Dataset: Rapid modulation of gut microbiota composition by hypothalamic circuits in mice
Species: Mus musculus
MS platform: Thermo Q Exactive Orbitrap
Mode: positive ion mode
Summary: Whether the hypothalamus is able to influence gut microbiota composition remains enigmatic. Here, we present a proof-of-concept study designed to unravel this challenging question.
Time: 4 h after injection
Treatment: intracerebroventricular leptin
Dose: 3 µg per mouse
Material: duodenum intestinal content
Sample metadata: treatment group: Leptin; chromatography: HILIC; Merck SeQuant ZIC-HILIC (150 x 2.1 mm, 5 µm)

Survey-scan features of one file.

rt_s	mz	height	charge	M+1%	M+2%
867	142.0612	8.5e4	-	-	-
870	287.1168	1.6e6	-	-	-
870	74.0601	1.5e6	-	-	-
870	62.0603	1.1e6	-	-	-
870	130.1590	7.1e5	-	-	-
870	129.0658	4.1e5	-	-	-
870	114.0695	4.1e5	-	-	-
870	114.0994	1.5e5	-	-	-
870	103.0866	1.4e5	-	-	-
870	173.0783	1.3e5	-	-	-
870	359.2394	1.2e5	-	-	-
870	114.0730	1.2e5	-	-	-
870	607.2288	9.3e4	-	-	-
870	93.0651	8.2e4	-	-	-
870	385.2554	8.1e4	-	-	-
870	124.0428	5.1e4	-	-	-
870	167.0817	4.5e4	-	-	-
870	330.2787	4.3e4	-	-	-
870	218.1497	4.1e4	-	-	-
870	149.0710	3.9e4	-	-	-
870	170.1176	3.6e4	-	-	-
870	396.3101	2.7e4	-	-	-
873	79.9897	7.8e5	-	-	-
873	326.1818	1.2e5	-	-	-
873	114.0743	1.1e5	-	-	-
873	81.9879	8.2e4	-	-	-
873	181.1335	5.8e4	-	-	-
873	230.1861	5.0e4	-	-	-
873	168.1132	3.6e4	-	-	-
876	389.1208	1.0e6	-	-	-
876	184.0802	6.9e5	-	-	-
876	84.0574	6.0e5	-	-	-
876	184.1408	4.6e5	-	-	-
876	184.0601	3.9e5	-	-	-
876	572.1873	2.0e5	-	-	-
876	394.0988	1.6e5	-	-	-
876	184.0479	9.8e4	-	-	-
876	480.6543	8.8e4	-	-	-
876	770.8463	7.9e4	-	-	-
876	252.1440	4.8e4	-	-	-
876	172.1080	4.7e4	-	-	-
876	114.0769	3.8e4	-	-	-
876	373.3140	3.1e4	-	-	-
880	185.0707	7.0e5	-	-	-
880	222.0290	6.0e5	-	-	-
880	124.9998	5.8e5	-	-	-
880	166.0263	2.4e5	-	-	-
880	302.5655	1.8e5	-	-	-
880	469.6627	1.7e5	-	-	-
880	561.1961	1.5e5	-	-	-
880	733.2718	1.1e5	-	-	-
880	91.7833	1.1e5	-	-	-
880	140.0107	8.3e4	-	-	-
880	485.6318	7.8e4	-	-	-
880	231.5461	6.3e4	-	-	-
880	182.0924	4.6e4	-	-	-
880	164.1070	3.8e4	-	-	-
883	297.1319	7.6e5	1	10	-
883	62.0603	6.4e5	-	-	-
883	278.1603	1.9e5	-	-	-
883	474.2667	1.7e5	-	-	-
883	184.0868	1.4e5	-	-	-
883	81.0473	1.2e5	-	-	-
883	415.1752	8.7e4	-	-	-
883	286.5971	7.8e4	-	-	-
883	228.1341	6.3e4	-	-	-
883	786.5986	6.2e4	-	-	-
883	212.1029	5.8e4	-	-	-
883	782.5675	4.9e4	-	-	-
883	184.1077	4.7e4	-	-	-
883	348.3104	4.5e4	-	-	-
883	325.0243	3.8e4	-	-	-
883	167.0928	3.8e4	-	-	-
883	73.0842	3.6e4	-	-	-
886	60.0811	3.0e5	-	-	-
886	428.2865	2.9e5	-	-	-
886	214.6469	1.5e5	-	-	-
886	154.0723	5.0e4	-	-	-
886	183.1129	4.4e4	-	-	-
889	198.1236	7.6e5	-	-	-
889	79.9898	7.4e5	-	-	-
889	269.1605	6.9e5	-	-	-
892	322.1870	1.3e6	-	-	-
892	136.0482	3.0e5	-	-	-
892	227.6548	7.9e4	-	-	-
892	454.3023	6.1e4	-	-	-
892	274.0422	5.9e4	-	-	-
892	505.2530	5.5e4	-	-	-
892	92.0369	4.4e4	-	-	-
896	356.1923	2.6e5	-	-	-
896	374.2395	2.6e5	-	-	-
896	331.2336	2.6e5	-	-	-
896	300.6822	1.8e5	-	-	-
896	365.2179	1.4e5	-	-	-
896	432.2802	6.9e4	-	-	-
896	123.0994	6.5e4	-	-	-
896	310.3099	6.2e4	-	-	-
896	228.1284	4.3e4	-	-	-
896	118.0904	3.4e4	-	-	-
896	326.3049	3.1e4	-	-	-
899	66.0340	2.7e5	-	-	-
899	83.0404	2.2e5	-	-	-
899	395.2287	1.7e5	-	-	-
899	634.3217	1.4e5	-	-	-
902	262.0504	1.0e6	-	-	-
902	317.6649	1.1e5	-	-	-
902	457.2400	8.9e4	-	-	-
902	465.1067	7.3e4	-	-	-
902	199.1803	5.4e4	-	-	-
902	219.1339	4.1e4	-	-	-
902	636.5536	2.8e4	-	-	-
902	90.0779	2.5e4	-	-	-
905	144.9821	1.2e6	-	-	-
905	123.0553	1.1e6	-	-	-
905	133.0277	5.0e5	-	-	-
905	248.0214	4.5e5	-	-	-
905	520.5087	3.7e5	-	-	-
905	252.9769	2.7e5	-	-	-
905	299.0670	9.7e4	-	-	-
905	412.1127	7.0e4	-	-	-
905	172.1524	4.4e4	-	-	-
905	180.0875	3.6e4	-	-	-
905	759.5715	3.5e4	-	-	-
905	173.1284	3.5e4	-	-	-
908	74.0601	9.1e5	-	-	-
908	83.0579	4.8e5	-	-	-
908	169.0607	3.5e5	1	8	-
908	304.0224	3.5e5	-	-	-
908	157.0608	3.3e5	-	-	-
908	137.9832	1.8e5	-	-	-
908	257.9322	1.2e5	-	-	-
908	322.2121	8.2e4	-	-	-
908	234.9467	7.3e4	-	-	-
908	423.9712	6.5e4	-	-	-
908	186.1361	6.0e4	-	-	-
908	388.3052	5.9e4	-	-	-
908	195.0876	5.5e4	-	-	-
908	95.0563	4.0e4	-	-	-
908	95.0240	3.9e4	-	-	-
908	506.4927	3.7e4	-	-	-
908	156.1019	3.7e4	-	-	-
908	118.0819	3.3e4	-	-	-
908	158.1539	3.0e4	-	-	-
912	72.0809	5.9e5	-	-	-
912	294.1809	3.8e5	-	-	-
912	197.1033	3.7e5	-	-	-
912	160.0968	2.4e5	-	-	-
912	75.0553	1.0e5	-	-	-
912	171.0763	9.0e4	-	-	-
912	262.8876	8.2e4	-	-	-
912	121.0839	8.2e4	-	-	-
912	190.1073	5.5e4	-	-	-
912	271.0745	4.7e4	-	-	-
912	155.0451	4.3e4	-	-	-
912	165.0546	3.8e4	-	-	-
912	208.1192	3.4e4	-	-	-
915	152.0648	2.6e5	-	-	-
915	142.9386	2.3e5	-	-	-
915	361.1979	2.1e5	-	-	-
915	227.1137	2.0e5	-	-	-
915	521.5121	1.4e5	-	-	-
915	352.2960	1.1e5	-	-	-
915	164.9205	7.5e4	-	-	-
915	275.9733	4.7e4	-	-	-
915	224.1280	3.9e4	-	-	-
915	95.0634	3.9e4	-	-	-
915	168.0655	3.6e4	-	-	-
915	308.0908	3.4e4	-	-	-
915	264.1201	3.2e4	-	-	-
915	216.1957	3.1e4	-	-	-
915	141.0481	3.1e4	-	-	-
915	113.1073	2.6e4	-	-	-
915	219.1126	2.6e4	-	-	-
918	326.1820	3.0e5	-	-	-
918	183.9651	1.4e5	-	-	-
918	326.0042	8.7e4	-	-	-
918	132.0977	6.6e4	-	-	-
918	447.0674	5.9e4	-	-	-
918	158.9125	5.8e4	-	-	-
918	142.0975	3.8e4	-	-	-
918	90.0942	3.4e4	-	-	-
921	319.1398	9.7e5	1	13	-
921	240.1705	3.5e5	-	-	-
921	61.0399	3.5e5	-	-	-
921	188.1393	1.7e5	-	-	-
921	172.0969	3.1e4	-	-	-
924	121.0648	4.2e5	-	-	-
924	141.0659	9.5e4	-	-	-
924	213.1233	7.4e4	-	-	-
924	138.0550	5.6e4	-	-	-
924	114.1276	5.3e4	-	-	-
924	199.1078	4.8e4	-	-	-
924	204.1231	4.1e4	-	-	-
924	103.0543	3.9e4	-	-	-
924	426.3207	3.2e4	-	-	-
924	211.1077	3.0e4	-	-	-
924	172.1332	3.0e4	-	-	-
924	188.1280	2.5e4	-	-	-
928	141.1135	7.3e5	-	-	-
928	89.0709	2.1e5	-	-	-
928	111.0442	1.6e5	-	-	-
928	175.1075	1.5e5	-	-	-
928	161.1073	1.3e5	-	-	-
928	131.1179	1.3e5	-	-	-
928	359.2398	1.1e5	-	-	-
928	229.1545	1.1e5	-	-	-
928	416.2615	1.1e5	-	-	-
928	196.0968	8.3e4	-	-	-
928	121.0839	8.1e4	-	-	-
928	231.1702	8.1e4	-	-	-
928	375.2356	8.1e4	-	-	-
928	200.1029	7.6e4	-	-	-
928	140.0705	7.4e4	-	-	-
928	114.0756	5.7e4	-	-	-
928	123.0996	5.4e4	-	-	-
928	148.0798	5.1e4	-	-	-
928	139.0947	4.5e4	-	-	-
928	75.0571	4.3e4	-	-	-
928	184.1080	4.1e4	-	-	-
928	138.0582	3.9e4	-	-	-
928	208.1332	2.9e4	-	-	-
928	195.1129	2.9e4	-	-	-
931	260.1966	1.3e6	1	13	-
931	317.2180	8.2e5	1	14	-
931	361.2441	1.1e5	-	-	-
931	389.2499	8.2e4	-	-	-
931	291.0326	5.5e4	-	-	-
931	186.0873	3.9e4	-	-	-
934	215.1390	1.6e5	-	-	-
934	356.1924	9.7e4	-	-	-
934	217.1546	7.4e4	-	-	-
934	282.1786	3.6e4	-	-	-
934	124.0428	3.3e4	-	-	-
937	288.2027	1.4e6	1	14	-
937	210.1124	7.9e4	-	-	-
937	181.0720	7.1e4	-	-	-
937	190.0974	6.5e4	-	-	-
937	292.2268	5.6e4	-	-	-
937	126.1277	4.3e4	-	-	-
937	150.0914	4.0e4	-	-	-
937	166.0725	3.6e4	-	-	-
937	174.1277	2.7e4	-	-	-
937	155.9739	2.6e4	-	-	-
937	157.1335	2.5e4	-	-	-
940	383.2034	1.8e5	-	-	-
940	142.9480	7.2e4	-	-	-
940	478.7435	5.8e4	-	-	-
940	271.0745	3.0e4	-	-	-
940	376.3418	2.9e4	-	-	-
940	234.9565	2.6e4	-	-	-
943	786.5986	3.3e4	-	-	-
943	172.9563	3.2e4	-	-	-
947	158.9641	4.6e4	-	-	-
947	584.3403	4.4e4	-	-	-
950	255.1450	1.2e6	1	11	-
950	151.0353	6.8e5	1	12	13
950	107.9669	2.6e5	-	-	-
950	83.0803	1.7e5	-	-	-
950	345.2240	1.1e5	-	-	-
950	148.9935	1.1e5	-	-	-
950	374.2394	9.4e4	-	-	-
950	209.9460	8.3e4	-	-	-
950	154.9902	4.7e4	-	-	-
950	103.9553	4.3e4	-	-	-
950	168.0254	4.2e4	-	-	-
950	110.0083	4.1e4	-	-	-
953	88.1121	2.6e5	-	-	-
953	388.2547	2.4e5	-	-	-
953	347.2286	1.7e5	-	-	-
953	342.1772	1.1e5	-	-	-
953	361.2443	8.7e4	-	-	-
953	123.9409	6.5e4	-	-	-
953	199.9753	6.1e4	-	-	-
953	414.2706	5.3e4	-	-	-
953	174.1237	5.2e4	-	-	-
953	371.2398	4.8e4	-	-	-
953	115.0726	4.5e4	-	-	-
953	241.0016	3.4e4	-	-	-
953	192.9445	3.3e4	-	-	-
953	214.1185	3.0e4	-	-	-
956	271.1525	5.0e5	2	24	-
956	541.2982	2.7e5	-	-	-
956	124.0869	2.2e5	-	-	-
956	165.0510	2.1e5	-	-	-
956	418.2654	1.8e5	-	-	-
956	83.0406	1.5e5	-	-	-
956	192.0617	1.1e5	-	-	-
956	192.0743	8.7e4	-	-	-
956	152.0585	5.5e4	-	-	-
956	80.9480	4.1e4	-	-	-
956	213.9828	3.8e4	-	-	-
956	476.3062	2.8e4	-	-	-
959	435.2344	3.7e4	-	-	-
963	396.3103	3.3e4	-	-	-
963	634.3363	3.1e4	-	-	-
963	152.0388	3.0e4	-	-	-
966	79.9898	7.8e5	-	-	-
966	375.2346	1.2e5	-	-	-
966	324.1663	1.1e5	-	-	-
966	156.1277	1.0e5	-	-	-
966	331.2086	7.2e4	-	-	-
966	205.1186	7.2e4	-	-	-
966	404.2500	7.0e4	-	-	-
966	492.2415	4.4e4	-	-	-
969	157.0738	1.0e6	-	-	-
969	311.1458	7.6e5	-	-	-
969	164.0846	6.4e5	-	-	-
969	187.0698	4.1e5	-	-	-
969	333.1276	2.9e5	-	-	-
969	320.1570	2.6e5	-	-	-
969	164.0911	2.3e5	-	-	-
969	93.0448	2.1e5	-	-	-
969	269.1354	1.9e5	-	-	-
969	256.0013	1.6e5	-	-	-
969	82.0522	1.6e5	-	-	-
969	342.1388	1.4e5	-	-	-
969	194.0326	1.2e5	-	-	-
969	339.1425	1.0e5	-	-	-
969	365.0647	8.8e4	-	-	-
969	224.0513	8.1e4	-	-	-
969	181.0971	6.3e4	-	-	-
969	387.0469	6.1e4	-	-	-
969	134.0712	4.7e4	-	-	-
969	416.2608	4.4e4	-	-	-
969	97.0635	4.1e4	-	-	-
969	189.1022	3.8e4	-	-	-
969	170.1175	3.5e4	-	-	-
972	122.0844	1.3e6	-	-	-
972	141.1135	7.1e5	-	-	-
972	72.0809	5.8e5	-	-	-
972	79.0291	5.6e5	-	-	-
972	125.0759	2.8e5	-	-	-
972	306.1592	2.8e5	-	-	-
972	94.0621	2.4e5	-	-	-
972	117.0658	2.0e5	-	-	-
972	83.0809	1.9e5	-	-	-
972	110.0600	1.1e5	-	-	-
972	79.0430	1.1e5	-	-	-
972	97.0396	6.9e4	-	-	-
972	312.1772	6.7e4	-	-	-
972	87.0441	5.3e4	-	-	-
972	107.0604	3.9e4	-	-	-
972	90.0319	3.0e4	-	-	-
972	137.0506	3.0e4	-	-	-
976	111.0553	1.6e6	-	-	-
976	74.0601	8.5e5	-	-	-
976	83.0579	4.0e5	-	-	-
976	200.0406	3.3e5	-	-	-
976	133.0317	1.6e5	-	-	-
976	121.0840	1.1e5	-	-	-
976	209.0519	7.3e4	-	-	-
976	166.0975	6.6e4	-	-	-
976	117.1023	6.5e4	-	-	-
976	277.9830	5.3e4	-	-	-
976	138.0662	5.2e4	-	-	-
976	228.1284	4.7e4	-	-	-
976	216.0144	4.3e4	-	-	-
976	165.0546	4.2e4	-	-	-
976	426.3209	3.7e4	-	-	-
976	136.0426	3.5e4	-	-	-
976	210.1237	3.4e4	-	-	-
976	245.9724	3.4e4	-	-	-
976	147.0846	3.4e4	-	-	-
976	150.1278	3.2e4	-	-	-
976	192.1083	3.1e4	-	-	-
979	274.2121	1.3e5	-	-	-
979	345.2238	9.4e4	-	-	-
979	439.2296	9.3e4	-	-	-
979	120.0948	8.1e4	-	-	-
979	137.0652	7.6e4	-	-	-
979	343.2334	3.8e4	-	-	-
979	149.0711	3.5e4	-	-	-
982	104.0706	1.2e6	-	-	-
982	253.1293	3.3e5	1	12	-
982	107.9668	2.5e5	-	-	-
985	161.1283	3.5e5	-	-	-
985	347.2285	1.8e5	-	-	-
985	511.0965	1.1e5	-	-	-
985	278.1530	1.0e5	-	-	-
985	639.5742	2.8e4	-	-	-
985	146.0600	2.6e4	-	-	-
988	175.1439	1.1e6	1	8	-
988	489.1144	5.2e5	1	17	-
988	303.2025	9.6e4	-	-	-
988	166.0724	3.0e4	-	-	-
992	197.1008	8.1e5	1	5	-
992	274.1870	7.9e5	1	11	-
992	349.2302	5.7e5	-	-	-
992	176.1162	4.1e5	-	-	-
992	130.0974	2.0e5	-	-	-
992	371.2121	1.7e5	-	-	-
992	158.0924	1.6e5	-	-	-
992	275.0433	9.3e4	-	-	-
992	184.1240	7.4e4	-	-	-
992	358.1847	6.8e4	-	-	-
992	184.1442	6.5e4	-	-	-
992	213.0747	5.9e4	-	-	-
992	259.1761	2.7e4	-	-	-
995	375.2347	2.2e5	-	-	-
995	219.0828	8.8e4	-	-	-
